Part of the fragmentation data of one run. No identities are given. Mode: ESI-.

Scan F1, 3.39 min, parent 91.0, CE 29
| Ion m/z | Height |
| --- | --- |
| 89.0 | 6 |
| 90.8 | 999 |

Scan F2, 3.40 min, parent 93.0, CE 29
| Ion m/z | Height |
| --- | --- |
| 61.9 | 1 |
| 92.8 | 999 |

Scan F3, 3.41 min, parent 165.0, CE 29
| Ion m/z | Height |
| --- | --- |
| 73.8 | 176 |
| 74.7 | 117 |
| 86.9 | 107 |
| 92.8 | 198 |
| 99.8 | 96 |
| 100.8 | 218 |
| 101.9 | 195 |
| 102.7 | 101 |
| 114.9 | 73 |
| 120.7 | 276 |
| 133.1 | 304 |
| 133.9 | 109 |
| 136.1 | 225 |
| 137.0 | 600 |
| 147.0 | 432 |
| 148.8 | 524 |
| 150.0 | 86 |
| 164.9 | 999 |

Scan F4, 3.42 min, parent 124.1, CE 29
| Ion m/z | Height |
| --- | --- |
| 61.7 | 999 |
| 78.4 | 22 |
| 79.6 | 890 |
| 92.0 | 24 |
| 103.9 | 82 |
| 104.8 | 161 |
| 106.0 | 32 |
| 123.8 | 501 |

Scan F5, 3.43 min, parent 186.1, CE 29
| Ion m/z | Height |
| --- | --- |
| 91.0 | 153 |
| 92.0 | 262 |
| 92.9 | 160 |
| 117.0 | 120 |
| 121.9 | 144 |
| 122.8 | 122 |
| 123.8 | 481 |
| 125.0 | 339 |
| 134.9 | 139 |
| 141.0 | 167 |
| 145.9 | 144 |
| 146.8 | 341 |
| 147.9 | 415 |
| 148.9 | 126 |
| 154.9 | 147 |
| 165.8 | 432 |
| 166.9 | 999 |
| 167.9 | 650 |

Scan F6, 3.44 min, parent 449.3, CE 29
| Ion m/z | Height |
| --- | --- |
| 238.9 | 198 |
| 240.8 | 999 |
| 242.0 | 59 |
| 257.0 | 630 |
| 257.9 | 45 |
| 259.0 | 50 |

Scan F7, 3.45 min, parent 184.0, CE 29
| Ion m/z | Height |
| --- | --- |
| 88.8 | 414 |
| 91.7 | 203 |
| 115.0 | 138 |
| 119.7 | 190 |
| 120.9 | 285 |
| 123.9 | 137 |
| 132.8 | 131 |
| 139.0 | 436 |
| 140.0 | 226 |
| 140.8 | 183 |
| 144.8 | 171 |
| 145.9 | 353 |
| 146.9 | 230 |
| 147.8 | 154 |
| 152.8 | 160 |
| 155.0 | 241 |
| 164.8 | 784 |
| 166.0 | 999 |

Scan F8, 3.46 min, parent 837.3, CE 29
| Ion m/z | Height |
| --- | --- |
| 582.3 | 120 |
| 583.5 | 32 |
| 624.3 | 341 |
| 625.4 | 136 |
| 638.3 | 79 |
| 642.4 | 156 |
| 643.4 | 36 |
| 656.3 | 949 |
| 657.3 | 296 |
| 674.4 | 29 |
| 686.3 | 179 |
| 714.3 | 319 |
| 715.3 | 27 |
| 787.5 | 26 |
| 805.4 | 96 |
| 806.3 | 23 |
| 819.3 | 999 |
| 820.4 | 258 |

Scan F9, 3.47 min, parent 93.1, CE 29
| Ion m/z | Height |
| --- | --- |
| 92.8 | 999 |

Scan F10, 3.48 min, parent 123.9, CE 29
| Ion m/z | Height |
| --- | --- |
| 59.8 | 49 |
| 61.8 | 999 |
| 78.6 | 63 |
| 79.7 | 779 |
| 90.8 | 21 |
| 91.7 | 30 |
| 92.9 | 44 |
| 103.9 | 92 |
| 104.8 | 138 |
| 105.7 | 27 |
| 123.9 | 407 |

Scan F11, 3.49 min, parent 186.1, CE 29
| Ion m/z | Height |
| --- | --- |
| 90.8 | 204 |
| 91.9 | 270 |
| 92.8 | 306 |
| 115.9 | 186 |
| 121.9 | 190 |
| 123.1 | 228 |
| 124.0 | 463 |
| 124.9 | 350 |
| 134.9 | 132 |
| 135.8 | 129 |
| 141.0 | 292 |
| 146.0 | 129 |
| 147.0 | 409 |
| 148.0 | 459 |
| 154.9 | 185 |
| 166.1 | 493 |
| 167.0 | 999 |
| 168.0 | 575 |

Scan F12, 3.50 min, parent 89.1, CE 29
| Ion m/z | Height |
| --- | --- |
| 74.9 | 3 |
| 88.8 | 999 |

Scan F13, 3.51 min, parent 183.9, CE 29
| Ion m/z | Height |
| --- | --- |
| 68.8 | 137 |
| 89.0 | 473 |
| 90.0 | 143 |
| 91.0 | 129 |
| 92.0 | 159 |
| 120.9 | 465 |
| 122.7 | 148 |
| 123.9 | 171 |
| 138.8 | 415 |
| 139.8 | 216 |
| 140.9 | 212 |
| 144.8 | 230 |
| 145.7 | 397 |
| 147.0 | 381 |
| 153.0 | 130 |
| 155.0 | 171 |
| 164.9 | 959 |
| 165.9 | 999 |

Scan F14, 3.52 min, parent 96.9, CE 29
| Ion m/z | Height |
| --- | --- |
| 52.7 | 38 |
| 96.6 | 999 |

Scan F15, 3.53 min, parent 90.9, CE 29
| Ion m/z | Height |
| --- | --- |
| 76.9 | 1 |
| 90.8 | 999 |

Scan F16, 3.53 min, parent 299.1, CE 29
| Ion m/z | Height |
| --- | --- |
| 96.8 | 103 |
| 139.1 | 83 |
| 142.9 | 307 |
| 148.9 | 256 |
| 155.0 | 154 |
| 157.0 | 68 |
| 165.0 | 204 |
| 181.0 | 250 |
| 182.9 | 715 |
| 193.0 | 121 |
| 201.1 | 999 |
| 202.1 | 95 |
| 211.0 | 158 |
| 219.1 | 310 |
| 263.1 | 550 |
| 264.2 | 85 |
| 281.0 | 398 |
| 282.1 | 77 |

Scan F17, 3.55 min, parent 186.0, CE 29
| Ion m/z | Height |
| --- | --- |
| 89.9 | 127 |
| 90.9 | 137 |
| 91.8 | 285 |
| 92.8 | 131 |
| 116.0 | 95 |
| 121.8 | 106 |
| 122.9 | 150 |
| 123.8 | 327 |
| 124.9 | 189 |
| 134.8 | 97 |
| 140.7 | 143 |
| 145.9 | 180 |
| 146.9 | 402 |
| 148.0 | 351 |
| 149.0 | 100 |
| 165.8 | 589 |
| 166.9 | 999 |
| 167.9 | 426 |

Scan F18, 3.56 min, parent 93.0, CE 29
| Ion m/z | Height |
| --- | --- |
| 60.0 | 2 |
| 63.0 | 1 |
| 92.8 | 999 |

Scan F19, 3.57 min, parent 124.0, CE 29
| Ion m/z | Height |
| --- | --- |
| 59.7 | 38 |
| 61.7 | 999 |
| 79.1 | 178 |
| 79.8 | 472 |
| 91.8 | 61 |
| 92.9 | 45 |
| 103.8 | 67 |
| 104.8 | 154 |
| 123.9 | 363 |

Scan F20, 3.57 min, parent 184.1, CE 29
| Ion m/z | Height |
| --- | --- |
| 88.7 | 614 |
| 90.8 | 124 |
| 92.8 | 100 |
| 114.8 | 99 |
| 120.9 | 246 |
| 122.9 | 139 |
| 124.0 | 107 |
| 133.0 | 146 |
| 138.9 | 374 |
| 139.9 | 313 |
| 140.9 | 207 |
| 145.9 | 402 |
| 147.0 | 212 |
| 154.8 | 204 |
| 156.0 | 100 |
| 164.8 | 630 |
| 165.9 | 999 |
| 171.0 | 117 |

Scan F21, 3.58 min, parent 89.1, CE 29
| Ion m/z | Height |
| --- | --- |
| 87.7 | 77 |
| 88.7 | 999 |

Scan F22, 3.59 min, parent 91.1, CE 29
| Ion m/z | Height |
| --- | --- |
| 70.9 | 2 |
| 73.0 | 1 |
| 75.9 | 1 |
| 88.9 | 8 |
| 90.8 | 999 |

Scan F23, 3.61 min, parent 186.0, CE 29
| Ion m/z | Height |
| --- | --- |
| 90.7 | 179 |
| 91.8 | 234 |
| 92.9 | 260 |
| 115.9 | 168 |
| 116.8 | 150 |
| 121.9 | 128 |
| 122.9 | 175 |
| 124.0 | 407 |
| 124.9 | 197 |
| 141.0 | 181 |
| 145.9 | 132 |
| 147.0 | 388 |
| 147.9 | 402 |
| 149.0 | 128 |
| 154.9 | 82 |
| 166.0 | 274 |
| 167.0 | 999 |
| 167.9 | 371 |

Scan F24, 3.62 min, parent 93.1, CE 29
| Ion m/z | Height |
| --- | --- |
| 62.0 | 1 |
| 92.8 | 999 |

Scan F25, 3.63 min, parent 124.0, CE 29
| Ion m/z | Height |
| --- | --- |
| 59.7 | 41 |
| 61.1 | 112 |
| 61.7 | 881 |
| 79.6 | 999 |
| 90.8 | 44 |
| 92.0 | 36 |
| 92.7 | 36 |
| 94.9 | 25 |
| 103.8 | 89 |
| 104.9 | 215 |
| 105.8 | 32 |
| 123.7 | 513 |

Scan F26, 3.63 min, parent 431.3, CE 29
| Ion m/z | Height |
| --- | --- |
| 125.0 | 39 |
| 187.0 | 844 |
| 188.0 | 77 |
| 243.1 | 23 |
| 261.0 | 999 |
| 262.1 | 125 |

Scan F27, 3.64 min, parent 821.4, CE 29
| Ion m/z | Height |
| --- | --- |
| 517.3 | 47 |
| 666.4 | 43 |
| 698.3 | 999 |
| 789.2 | 199 |
| 790.4 | 33 |
| 803.4 | 68 |

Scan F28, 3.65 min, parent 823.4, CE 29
| Ion m/z | Height |
| --- | --- |
| 698.3 | 999 |
| 699.4 | 374 |
| 700.3 | 20 |
| 789.4 | 89 |
| 790.4 | 44 |
| 803.4 | 52 |
| 804.4 | 32 |

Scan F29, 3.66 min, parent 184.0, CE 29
| Ion m/z | Height |
| --- | --- |
| 88.8 | 459 |
| 89.7 | 116 |
| 90.9 | 182 |
| 91.9 | 211 |
| 119.9 | 161 |
| 121.0 | 157 |
| 123.9 | 105 |
| 132.8 | 126 |
| 139.0 | 293 |
| 140.0 | 196 |
| 141.0 | 132 |
| 144.9 | 120 |
| 146.0 | 227 |
| 147.0 | 136 |
| 154.9 | 180 |
| 165.0 | 634 |
| 166.0 | 999 |
| 170.7 | 111 |

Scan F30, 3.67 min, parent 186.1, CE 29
| Ion m/z | Height |
| --- | --- |
| 90.9 | 240 |
| 91.8 | 330 |
| 92.8 | 187 |
| 115.9 | 176 |
| 122.1 | 136 |
| 122.9 | 222 |
| 123.9 | 442 |
| 124.9 | 252 |
| 141.1 | 150 |
| 146.1 | 108 |
| 147.0 | 398 |
| 148.0 | 459 |
| 148.9 | 118 |
| 153.9 | 93 |
| 154.9 | 137 |
| 165.9 | 386 |
| 166.9 | 999 |
| 168.0 | 528 |

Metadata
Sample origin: Nicotiana tabacum
Preparation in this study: Lyophilized leaf (6 mg) extracted in methanol with recovery standards on a MicroLab STAR system; split for LC and GC. LC-MS on Thermo LTQ in positive and negative ion modes.
Strain: White Burley
Method: LC-MS negative ion mode, Thermo LTQ
Material: leaf
Dataset: M-CMV infected Nicotiana tabacum
